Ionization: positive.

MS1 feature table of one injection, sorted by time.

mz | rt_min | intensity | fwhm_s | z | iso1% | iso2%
362.235 | 10.61 | 1.8e4 | 2 | - | - | -
404.787 | 10.61 | 1.8e4 | 2 | 2 | 53 | -
838.629 | 10.61 | 1.7e4 | 2 | - | - | -
764.059 | 10.61 | 1.7e4 | 1 | 1 | 71 | 42
477.755 | 10.61 | 1.7e4 | 2 | - | - | -
463.742 | 10.61 | 1.7e4 | 2 | - | - | -
689.557 | 10.61 | 1.5e4 | 2 | 1 | 56 | -
773.615 | 10.61 | 1.4e4 | 2 | - | - | -
476.314 | 10.61 | 1.4e4 | 2 | - | - | -
381.742 | 10.61 | 1.4e4 | 2 | 2 | 55 | -
594.485 | 10.61 | 1.4e4 | 2 | - | - | -
763.607 | 10.61 | 1.4e4 | 2 | - | - | -
405.789 | 10.61 | 1.4e4 | 2 | - | - | -
395.756 | 10.61 | 1.3e4 | 2 | 2 | 49 | -
425.782 | 10.61 | 1.3e4 | 1 | - | - | -
700.528 | 10.61 | 1.3e4 | 2 | - | - | -
779.057 | 10.61 | 1.3e4 | 1 | 1 | 67 | -
143.982 | 10.61 | 1.3e4 | 2 | - | - | -
793.074 | 10.61 | 1.3e4 | 2 | - | - | -
257.939 | 10.61 | 1.2e4 | 2 | - | - | -
776.555 | 10.61 | 1.1e4 | 2 | 2 | 67 | -
701.551 | 10.61 | 1.1e4 | 2 | - | - | -
410.760 | 10.61 | 1.0e4 | 2 | - | - | -
820.483 | 10.61 | 9.8e3 | 1 | - | - | -
336.220 | 10.61 | 9.8e3 | 2 | - | - | -
797.622 | 10.61 | 9.7e3 | 2 | - | - | -
383.788 | 10.61 | 9.5e3 | 2 | - | - | -
331.843 | 10.61 | 8.7e3 | 10 | - | - | -
361.276 | 10.61 | 8.6e3 | 2 | - | - | -
806.081 | 10.61 | 8.3e3 | 2 | - | - | -
736.586 | 10.61 | 8.1e3 | 2 | - | - | -
461.803 | 10.61 | 7.7e3 | 1 | - | - | -
717.580 | 10.61 | 7.7e3 | 1 | - | - | -
785.069 | 10.61 | 7.6e3 | 1 | - | - | -
416.791 | 10.61 | 7.6e3 | 3 | - | - | -
406.284 | 10.61 | 7.5e3 | 2 | - | - | -
216.950 | 10.61 | 7.5e3 | 2 | - | - | -
784.065 | 10.61 | 7.4e3 | 1 | - | - | -
360.849 | 10.61 | 7.2e3 | 3 | - | - | -
291.887 | 10.61 | 6.8e3 | 2 | - | - | -
199.952 | 10.61 | 6.5e3 | 2 | - | - | -
229.893 | 10.61 | 6.2e3 | 2 | - | - | -
360.221 | 10.61 | 6.1e3 | 2 | - | - | -
803.520 | 10.61 | 5.0e3 | 3 | - | - | -
692.560 | 10.61 | 5.0e3 | 1 | - | - | -
293.898 | 10.61 | 4.5e3 | 1 | - | - | -
801.681 | 10.61 | 4.3e3 | 1 | - | - | -
264.268 | 10.61 | 4.3e3 | 2 | - | - | -
603.531 | 10.61 | 2.7e4 | 3 | 1 | 40 | -
627.535 | 10.61 | 2.6e4 | 3 | 1 | 41 | 26
247.894 | 10.61 | 2.0e4 | 4 | - | - | -
343.286 | 10.61 | 2.0e4 | 2 | 2 | 33 | -
601.518 | 10.61 | 1.7e4 | 2 | 1 | 35 | -
379.252 | 10.61 | 1.6e4 | 2 | 2 | 52 | -
575.505 | 10.61 | 1.3e4 | 3 | - | - | -
716.517 | 10.61 | 1.3e4 | 2 | - | - | -
288.920 | 10.61 | 1.3e4 | 10 | - | - | -
421.225 | 10.61 | 1.1e4 | 2 | - | - | -
299.890 | 10.61 | 1.1e4 | 2 | - | - | -
605.549 | 10.61 | 1.1e4 | 3 | 1 | 42 | -
472.734 | 10.61 | 1.1e4 | 2 | 2 | 51 | -
256.941 | 10.61 | 1.0e4 | 7 | - | - | -
394.748 | 10.61 | 9.5e3 | 2 | - | - | -
490.812 | 10.61 | 9.1e3 | 2 | - | - | -
846.497 | 10.61 | 8.0e3 | 1 | - | - | -
364.256 | 10.61 | 7.9e3 | 2 | - | - | -
370.750 | 10.61 | 7.6e3 | 2 | - | - | -
422.230 | 10.61 | 6.0e3 | 2 | - | - | -
625.513 | 10.61 | 6.0e3 | 2 | - | - | -
370.249 | 10.61 | 5.8e3 | 3 | - | - | -
484.730 | 10.61 | 5.4e3 | 2 | - | - | -
265.900 | 10.61 | 5.4e3 | 10 | - | - | -
380.770 | 10.61 | 4.8e3 | 1 | - | - | -
202.895 | 10.61 | 4.7e3 | 6 | - | - | -
357.300 | 10.61 | 4.7e3 | 2 | - | - | -
611.540 | 10.61 | 3.9e3 | 2 | - | - | -
925.508 | 10.61 | 3.8e3 | 3 | - | - | -
269.919 | 10.61 | 3.8e3 | 4 | - | - | -
98.961 | 10.62 | 4.1e4 | 4 | - | - | -
347.817 | 10.62 | 1.7e4 | 14 | - | - | -
407.757 | 10.62 | 1.7e4 | 2 | 2 | 58 | -
248.900 | 10.62 | 1.6e4 | 12 | - | - | -
100.957 | 10.62 | 1.4e4 | 4 | - | - | -
406.747 | 10.62 | 1.4e4 | 2 | 2 | 44 | -
577.519 | 10.62 | 1.3e4 | 3 | 1 | 40 | -
335.168 | 10.62 | 1.3e4 | 2 | - | - | -
420.762 | 10.62 | 1.2e4 | 2 | - | - | -
242.913 | 10.62 | 1.2e4 | 4 | - | - | -
246.864 | 10.62 | 1.1e4 | 3 | - | - | -
471.732 | 10.62 | 9.4e3 | 1 | 2 | 47 | -
167.985 | 10.62 | 8.7e3 | 5 | - | - | -
434.307 | 10.62 | 5.3e3 | 3 | - | - | -
363.788 | 10.62 | 5.1e3 | 5 | - | - | -
860.506 | 10.62 | 5.1e3 | 2 | - | - | -
173.929 | 10.62 | 4.8e3 | 12 | - | - | -
408.788 | 10.62 | 4.3e3 | 3 | - | - | -
417.848 | 10.62 | 3.8e3 | 2 | - | - | -
287.888 | 10.62 | 4.3e4 | 4 | - | - | -
165.986 | 10.62 | 3.1e4 | 5 | - | - | -
485.742 | 10.62 | 7.7e3 | 3 | 2 | 51 | -
231.898 | 10.62 | 6.8e3 | 2 | - | - | -
419.755 | 10.62 | 6.1e3 | 2 | 2 | 65 | -
463.257 | 10.62 | 4.8e3 | 2 | - | - | -
480.722 | 10.62 | 4.4e3 | 3 | 2 | 75 | -
285.892 | 10.62 | 3.7e3 | 3 | - | - | -
163.989 | 10.63 | 3.2e4 | 3 | - | - | -
124.956 | 10.63 | 1.6e4 | 4 | - | - | -
369.350 | 10.63 | 1.4e4 | 4 | 1 | 28 | -
953.427 | 10.63 | 7.8e3 | 1 | - | - | -
279.859 | 10.63 | 6.2e3 | 3 | - | - | -
231.141 | 10.63 | 5.9e3 | 3 | - | - | -
327.202 | 10.63 | 5.5e3 | 5 | - | - | -
135.991 | 10.63 | 5.4e3 | 3 | - | - | -
979.447 | 10.63 | 5.0e3 | 2 | - | - | -
241.884 | 10.63 | 3.1e4 | 3 | - | - | -
225.911 | 10.63 | 1.3e4 | 3 | - | - | -
133.927 | 10.63 | 1.3e4 | 3 | - | - | -
155.974 | 10.63 | 6.1e3 | 7 | - | - | -
108.962 | 10.63 | 5.9e3 | 5 | - | - | -
231.145 | 10.63 | 5.7e3 | 3 | - | - | -
243.922 | 10.63 | 5.3e3 | 10 | - | - | -
213.888 | 10.63 | 5.0e3 | 3 | - | - | -
480.224 | 10.63 | 4.4e3 | 2 | - | - | -
117.959 | 10.63 | 4.2e3 | 6 | - | - | -
197.915 | 10.63 | 3.8e3 | 4 | - | - | -
131.929 | 10.64 | 3.4e4 | 3 | - | - | -
174.954 | 10.64 | 2.5e4 | 3 | - | - | -
90.507 | 10.64 | 2.2e4 | 5 | - | - | -
111.983 | 10.64 | 2.1e4 | 11 | - | - | -
91.505 | 10.64 | 9.4e3 | 5 | - | - | -
125.082 | 10.64 | 8.8e3 | 7 | - | - | -
303.883 | 10.64 | 8.8e3 | 7 | 1 | 32 | -
127.967 | 10.64 | 8.8e3 | 3 | - | - | -
163.098 | 10.64 | 7.5e3 | 6 | - | - | -
254.915 | 10.64 | 6.9e3 | 3 | - | - | -
238.943 | 10.64 | 5.7e3 | 3 | - | - | -
245.914 | 10.64 | 5.1e3 | 5 | - | - | -
149.081 | 10.64 | 4.9e3 | 6 | - | - | -
201.975 | 10.64 | 4.2e3 | 4 | - | - | -
296.860 | 10.64 | 4.1e3 | 3 | - | - | -
189.114 | 10.64 | 4.0e3 | 4 | - | - | -
305.901 | 10.64 | 3.9e3 | 5 | - | - | -
263.885 | 10.64 | 3.7e3 | 3 | - | - | -
258.887 | 10.64 | 2.3e4 | 13 | - | - | -
276.895 | 10.64 | 1.6e4 | 25 | - | - | -
184.002 | 10.64 | 1.1e4 | 12 | - | - | -
259.895 | 10.64 | 1.1e4 | 4 | - | - | -
165.112 | 10.64 | 8.0e3 | 5 | - | - | -
186.955 | 10.64 | 7.3e3 | 7 | - | - | -
136.463 | 10.64 | 5.1e3 | 7 | - | - | -
195.994 | 10.64 | 4.1e3 | 3 | - | - | -
142.976 | 10.65 | 2.6e4 | 10 | - | - | -
68.994 | 10.65 | 1.4e4 | 6 | - | - | -
126.970 | 10.65 | 1.3e4 | 4 | - | - | -
98.513 | 10.65 | 1.1e4 | 14 | - | - | -
278.894 | 10.65 | 9.1e3 | 7 | - | - | -
99.513 | 10.65 | 7.2e3 | 6 | - | - | -
90.008 | 10.65 | 5.8e3 | 7 | - | - | -
294.862 | 10.65 | 4.4e3 | 4 | - | - | -
282.907 | 10.65 | 4.2e3 | 5 | - | - | -
169.977 | 10.66 | 4.6e4 | 15 | 1 | 6 | -
129.952 | 10.66 | 7.6e3 | 26 | - | - | -
149.956 | 10.66 | 6.7e3 | 6 | - | - | -
156.986 | 10.66 | 5.9e3 | 6 | - | - | -
81.521 | 10.66 | 2.2e4 | 8 | - | - | -
61.008 | 10.66 | 6.5e3 | 8 | - | - | -
392.814 | 10.67 | 1.2e4 | 9 | - | - | -
275.888 | 10.67 | 1.5e4 | 9 | - | - | -
118.065 | 10.67 | 1.0e4 | 11 | - | - | -
154.004 | 10.67 | 3.9e3 | 14 | - | - | -
129.067 | 10.67 | 3.9e3 | 4 | - | - | -
219.899 | 10.68 | 2.8e4 | 10 | - | - | -
176.971 | 10.69 | 1.4e4 | 15 | - | - | -
231.904 | 10.69 | 5.3e3 | 9 | - | - | -
244.946 | 10.69 | 5.2e3 | 9 | - | - | -
184.985 | 10.69 | 4.3e3 | 4 | - | - | -
260.925 | 10.70 | 2.5e4 | 10 | - | - | -
82.014 | 10.70 | 5.0e3 | 14 | - | - | -
112.956 | 10.71 | 1.5e4 | 13 | - | - | -
123.040 | 10.71 | 1.5e4 | 17 | - | - | -
297.875 | 10.71 | 7.7e3 | 11 | - | - | -
272.933 | 10.71 | 7.4e3 | 12 | - | - | -
237.907 | 10.71 | 6.0e3 | 10 | - | - | -
372.870 | 10.71 | 4.6e3 | 10 | - | - | -
148.976 | 10.72 | 6.0e3 | 16 | - | - | -
167.012 | 10.72 | 2.4e4 | 17 | - | - | -
208.943 | 10.73 | 1.8e4 | 14 | - | - | -
257.979 | 10.73 | 5.2e3 | 4 | - | - | -
191.939 | 10.73 | 4.3e3 | 45 | - | - | -
171.992 | 10.75 | 2.2e4 | 20 | - | - | -
215.927 | 10.75 | 4.3e3 | 4 | - | - | -
236.939 | 10.76 | 6.5e3 | 7 | - | - | -
259.892 | 10.78 | 8.0e3 | 2 | - | - | -
302.926 | 10.79 | 4.7e3 | 24 | - | - | -
261.898 | 10.82 | 4.4e3 | 5 | - | - | -
218.974 | 10.83 | 6.8e3 | 6 | - | - | -
259.895 | 10.84 | 1.1e4 | 20 | - | - | -
155.991 | 10.84 | 5.8e3 | 16 | - | - | -
218.977 | 10.85 | 6.0e3 | 3 | - | - | -
272.926 | 10.85 | 3.8e3 | 4 | - | - | -
239.966 | 10.86 | 4.5e3 | 7 | - | - | -
236.942 | 10.87 | 5.2e3 | 2 | - | - | -
246.861 | 10.88 | 4.4e3 | 3 | - | - | -
246.864 | 10.88 | 4.7e3 | 9 | - | - | -
318.898 | 10.89 | 6.3e3 | 22 | - | - | -
334.870 | 10.89 | 5.5e3 | 18 | - | - | -
261.895 | 10.90 | 3.8e3 | 2 | - | - | -
218.974 | 10.90 | 6.4e3 | 8 | - | - | -
112.978 | 10.91 | 6.5e3 | 7 | - | - | -
169.048 | 10.91 | 3.9e3 | 5 | - | - | -
261.898 | 10.91 | 3.8e3 | 6 | - | - | -
279.092 | 10.92 | 5.9e3 | 37 | 1 | 20 | -
246.864 | 10.92 | 4.0e3 | 4 | - | - | -
182.985 | 10.93 | 3.6e4 | 34 | - | - | -
152.995 | 10.93 | 4.3e3 | 32 | - | - | -
336.909 | 10.94 | 5.4e3 | 33 | - | - | -
234.946 | 10.94 | 4.2e3 | 9 | - | - | -
234.949 | 10.95 | 4.5e3 | 11 | - | - | -
236.073 | 10.99 | 1.2e4 | 4 | - | - | -
316.055 | 11.00 | 2.5e4 | 2 | - | - | -
88.954 | 11.00 | 2.0e4 | 3 | - | - | -
198.941 | 11.00 | 1.4e4 | 1 | - | - | -
77.039 | 11.00 | 9.3e3 | 1 | - | - | -
350.835 | 11.00 | 7.1e3 | 2 | - | - | -
368.848 | 11.00 | 6.6e3 | 3 | - | - | -
100.113 | 11.00 | 6.4e3 | 2 | - | - | -
200.995 | 11.01 | 2.3e4 | 29 | - | - | -
236.942 | 11.01 | 5.8e3 | 5 | - | - | -
219.899 | 11.02 | 4.5e3 | 3 | - | - | -
142.974 | 11.04 | 7.1e3 | 2 | - | - | -
155.991 | 11.05 | 4.2e3 | 4 | - | - | -
307.904 | 11.06 | 3.8e3 | 42 | - | - | -
305.900 | 11.10 | 7.5e3 | 32 | - | - | -
219.899 | 11.11 | 3.9e3 | 4 | - | - | -
142.973 | 11.11 | 7.1e3 | 6 | - | - | -
155.977 | 11.14 | 4.2e3 | 20 | - | - | -
195.959 | 11.19 | 5.8e3 | 47 | - | - | -
279.907 | 11.22 | 4.5e3 | 20 | - | - | -
236.942 | 11.23 | 4.8e3 | 2 | - | - | -
236.070 | 11.24 | 2.2e4 | 5 | - | - | -
279.096 | 11.25 | 4.7e3 | 3 | - | - | -
325.915 | 11.26 | 3.8e3 | 61 | - | - | -
219.005 | 11.29 | 5.7e3 | 12 | - | - | -
254.997 | 11.31 | 5.1e3 | 46 | - | - | -
236.942 | 11.31 | 4.6e3 | 4 | - | - | -
276.899 | 11.36 | 3.9e3 | 7 | - | - | -
236.073 | 11.40 | 2.6e4 | 3 | - | - | -
273.951 | 11.41 | 2.2e4 | 38 | - | - | -
255.942 | 11.42 | 8.1e3 | 4 | - | - | -
255.945 | 11.46 | 8.8e3 | 3 | - | - | -
298.040 | 11.46 | 4.5e3 | 4 | - | - | -
236.070 | 11.47 | 2.6e4 | 5 | - | - | -
273.955 | 11.50 | 2.7e4 | 9 | - | - | -
88.953 | 11.50 | 2.0e4 | 1 | - | - | -
77.039 | 11.50 | 1.5e4 | 1 | - | - | -
100.113 | 11.50 | 8.9e3 | 2 | - | - | -
350.835 | 11.50 | 8.7e3 | 2 | - | - | -
280.099 | 11.50 | 8.7e3 | 2 | - | - | -
428.004 | 11.50 | 4.3e3 | 2 | - | - | -
257.979 | 11.52 | 8.6e3 | 29 | - | - | -
257.975 | 11.56 | 8.4e3 | 4 | - | - | -
273.955 | 11.58 | 2.3e4 | 1 | - | - | -
273.951 | 11.61 | 2.3e4 | 4 | - | - | -
195.958 | 11.65 | 4.9e3 | 11 | - | - | -
236.939 | 11.68 | 4.1e3 | 6 | - | - | -
195.960 | 11.80 | 5.4e3 | 14 | - | - | -
273.955 | 11.83 | 2.5e4 | 13 | - | - | -
257.979 | 11.85 | 1.1e4 | 7 | - | - | -
274.965 | 11.85 | 4.1e3 | 4 | - | - | -
219.008 | 11.93 | 4.1e3 | 4 | - | - | -
257.979 | 11.96 | 1.1e4 | 4 | - | - | -
128.019 | 11.97 | 2.8e4 | 59 | - | - | -
